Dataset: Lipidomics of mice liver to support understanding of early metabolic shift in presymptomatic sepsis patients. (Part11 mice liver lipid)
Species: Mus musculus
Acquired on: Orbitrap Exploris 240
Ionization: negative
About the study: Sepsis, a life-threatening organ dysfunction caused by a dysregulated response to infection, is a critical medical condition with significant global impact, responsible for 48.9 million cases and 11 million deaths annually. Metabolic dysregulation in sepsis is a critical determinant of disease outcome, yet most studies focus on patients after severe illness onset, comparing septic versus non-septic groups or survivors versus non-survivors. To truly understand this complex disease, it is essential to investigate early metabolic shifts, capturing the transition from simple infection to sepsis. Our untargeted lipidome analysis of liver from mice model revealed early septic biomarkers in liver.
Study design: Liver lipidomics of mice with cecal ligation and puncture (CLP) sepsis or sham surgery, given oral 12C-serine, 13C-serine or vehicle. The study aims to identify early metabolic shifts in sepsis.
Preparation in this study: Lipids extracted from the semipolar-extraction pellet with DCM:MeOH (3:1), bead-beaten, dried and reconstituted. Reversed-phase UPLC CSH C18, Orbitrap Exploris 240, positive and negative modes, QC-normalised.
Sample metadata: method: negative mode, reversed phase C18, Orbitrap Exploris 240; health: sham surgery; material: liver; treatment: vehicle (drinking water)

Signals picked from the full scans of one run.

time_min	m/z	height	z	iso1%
7.93	229.920	1.1e5	-	-
7.93	492.109	1.1e5	-	-
7.93	274.960	1.0e5	-	-
7.93	257.819	7.0e4	-	-
7.97	836.580	1.5e5	1	52
7.98	570.846	1.1e5	-	-
7.98	899.570	7.5e4	-	-
7.99	288.936	2.6e5	-	-
7.99	1178.159	1.1e5	-	-
7.99	987.211	9.1e4	1	58
8.00	993.201	2.4e5	1	96
8.00	372.901	2.0e5	-	-
8.00	1179.161	1.4e5	1	58
8.00	1089.184	1.3e5	1	105
8.00	1055.097	1.2e5	1	62
8.00	1081.114	1.2e5	1	64
8.00	434.872	1.2e5	-	-
8.00	985.212	1.1e5	-	-
8.00	1034.162	1.1e5	1	83
8.00	1067.125	8.4e4	-	-
8.00	1069.194	7.2e4	-	-
8.00	576.863	6.9e4	-	-
8.01	1065.213	3.0e5	1	85
8.01	1036.088	2.9e5	-	-
8.01	1079.112	2.0e5	-	-
8.01	1038.209	1.5e5	1	76
8.01	1068.067	1.2e5	1	103
8.01	1095.100	1.1e5	-	-
8.01	1048.117	1.0e5	-	-
8.01	1113.226	8.5e4	1	84
8.01	1012.231	8.3e4	-	-
8.01	638.834	7.1e4	-	-
8.01	239.068	6.8e4	-	-
8.02	995.200	3.4e5	1	73
8.02	1049.117	1.2e5	-	-
8.02	294.885	1.2e5	-	-
8.02	996.127	1.2e5	1	78
8.02	995.126	1.1e5	-	-
8.02	1074.112	8.0e4	1	92
8.02	952.300	7.6e4	-	-
8.03	977.230	4.5e5	-	-
8.03	240.059	4.2e5	1	13
8.03	224.027	2.8e5	-	-
8.03	1063.229	2.0e5	1	96
8.03	1031.459	1.4e5	-	-
8.03	1037.208	1.3e5	-	-
8.03	1160.413	1.2e5	-	-
8.03	1177.159	1.0e5	-	-
8.03	1028.097	8.3e4	-	-
8.03	1005.151	7.8e4	1	94
8.03	947.495	7.3e4	1	81
8.04	1090.105	3.4e5	1	80
8.04	241.056	2.8e5	-	-
8.04	1100.133	1.9e5	-	-
8.04	1080.112	1.4e5	-	-
8.04	1037.087	1.2e5	-	-
8.04	1064.125	1.2e5	-	-
8.04	867.186	1.0e5	1	83
8.04	976.233	9.9e4	-	-
8.04	670.121	9.1e4	-	-
8.04	1134.151	8.0e4	-	-
8.04	911.465	7.9e4	-	-
8.04	1066.066	7.8e4	-	-
8.04	226.966	7.0e4	-	-
8.05	1093.104	2.6e5	1	65
8.05	225.025	2.2e5	-	-
8.05	968.484	2.0e5	1	44
8.05	1077.112	1.7e5	1	89
8.05	879.507	1.3e5	-	-
8.05	1076.111	1.1e5	-	-
8.05	1020.429	1.0e5	1	82
8.05	741.160	1.0e5	1	58
8.05	946.440	8.6e4	1	77
8.05	1013.231	7.8e4	-	-
8.07	461.116	3.9e5	1	39
8.07	1030.455	3.1e5	-	-
8.07	896.486	2.4e5	1	24
8.07	507.121	1.8e5	1	43
8.07	776.523	1.6e5	1	48
8.07	824.481	1.6e5	-	-
8.07	952.438	1.5e5	-	-
8.07	203.074	1.4e5	-	-
8.07	890.469	1.4e5	1	58
8.07	946.492	1.1e5	-	-
8.07	1161.419	1.0e5	-	-
8.07	956.555	1.0e5	-	-
8.07	995.487	1.0e5	-	-
8.07	1038.133	8.7e4	-	-
8.07	848.540	8.2e4	-	-
8.08	1024.437	2.3e5	-	-
8.08	1098.443	1.4e5	-	-
8.08	909.450	1.3e5	-	-
8.08	669.120	1.3e5	-	-
8.08	1039.128	1.2e5	-	-
8.08	1065.125	1.1e5	-	-
8.08	951.455	1.0e5	-	-
8.08	986.213	1.0e5	-	-
8.08	968.423	9.7e4	-	-
8.08	1154.395	9.6e4	-	-
8.08	1063.125	9.3e4	-	-
8.08	906.450	7.6e4	-	-
8.09	878.505	2.1e5	-	-
8.09	1101.134	1.6e5	1	108
8.09	1017.523	1.5e5	1	46
8.09	916.471	1.5e5	1	47
8.09	898.502	1.3e5	1	63
8.09	579.070	1.2e5	1	54
8.09	827.519	9.4e4	-	-
8.09	1023.434	8.8e4	-	-
8.09	976.481	7.9e4	-	-
8.09	1026.447	7.8e4	-	-
8.09	227.495	7.2e4	-	-
8.10	840.575	4.1e5	1	58
8.10	822.481	3.8e5	-	-
8.10	884.472	2.6e5	1	46
8.10	926.498	2.5e5	1	53
8.10	955.552	2.4e5	-	-
8.10	978.441	1.3e5	1	75
8.10	768.535	1.0e5	-	-
8.10	1093.430	9.4e4	-	-
8.10	1032.467	7.3e4	-	-
8.10	994.484	7.1e4	-	-
8.10	1023.537	6.9e4	-	-
8.11	862.490	2.9e5	1	61
8.11	848.485	2.4e5	1	83
8.11	865.591	2.4e5	1	58
8.11	796.598	1.9e5	-	-
8.11	1046.429	1.5e5	-	-
8.11	911.566	8.5e4	-	-
8.12	773.533	3.0e5	1	50
8.12	927.562	1.4e5	-	-
8.12	1025.442	1.3e5	-	-
8.12	893.171	1.3e5	1	81
8.12	900.182	1.0e5	1	49
8.12	654.088	6.9e4	-	-
8.12	819.175	6.9e4	-	-
8.13	950.181	3.6e5	1	51
8.13	995.549	1.0e5	-	-
8.13	862.597	9.0e4	-	-
8.14	816.179	3.0e5	-	-
8.14	1480.039	1.4e5	1	83
8.14	859.185	1.4e5	1	77
8.14	892.172	1.3e5	-	-
8.14	910.453	9.8e4	-	-
8.14	839.184	7.0e4	-	-
8.15	815.179	3.6e5	-	-
8.15	817.178	2.6e5	1	56
8.15	899.183	2.1e5	-	-
8.15	921.565	7.0e4	2	175
8.16	932.105	3.1e5	1	87
8.16	772.465	1.8e5	-	-
8.16	924.077	1.6e5	1	55
8.16	923.079	1.2e5	2	56
8.16	1042.413	1.0e5	-	-
8.16	653.088	9.8e4	-	-
8.16	862.183	8.3e4	-	-
8.16	523.081	7.4e4	-	-
8.17	912.453	3.9e5	1	45
8.17	828.493	1.7e5	-	-
8.17	856.598	1.4e5	-	-
8.17	982.533	9.5e4	1	71
8.17	840.454	7.7e4	-	-
8.17	1482.043	6.8e4	-	-
8.19	850.481	3.4e5	1	46
8.19	812.475	2.0e5	1	54
8.19	306.937	1.8e5	-	-
8.19	980.441	1.7e5	1	50
8.19	974.422	1.7e5	1	36
8.19	798.469	1.3e5	1	74
8.19	918.471	1.2e5	1	58
8.19	902.427	9.3e4	-	-
8.19	1048.429	8.7e4	-	-
8.19	467.190	7.2e4	-	-
8.19	981.530	7.2e4	-	-
8.19	495.244	7.0e4	-	-
8.20	810.566	2.5e5	1	52
8.20	834.450	1.0e5	1	57
8.21	567.088	4.5e5	1	58
8.21	521.083	2.5e5	1	49
8.21	876.476	1.5e5	-	-
8.21	208.977	1.1e5	-	-
8.21	920.563	1.1e5	-	-
8.21	942.556	1.1e5	1	62
8.21	879.196	9.6e4	1	84
8.21	1498.083	9.2e4	1	93
8.21	1430.022	8.9e4	1	85
8.21	222.028	7.3e4	-	-
8.22	790.539	3.4e5	1	58
8.22	818.547	3.4e5	1	52
8.22	964.550	2.9e5	1	62
8.22	912.537	1.1e5	1	90
8.22	248.960	1.1e5	-	-
8.22	829.496	1.0e5	-	-
8.22	1088.492	9.8e4	1	54
8.22	774.465	8.0e4	-	-
8.22	980.520	7.4e4	-	-
8.23	494.245	3.1e5	-	-
8.23	788.523	2.9e5	-	-
8.23	1026.520	2.9e5	1	57
8.23	880.538	1.6e5	1	72
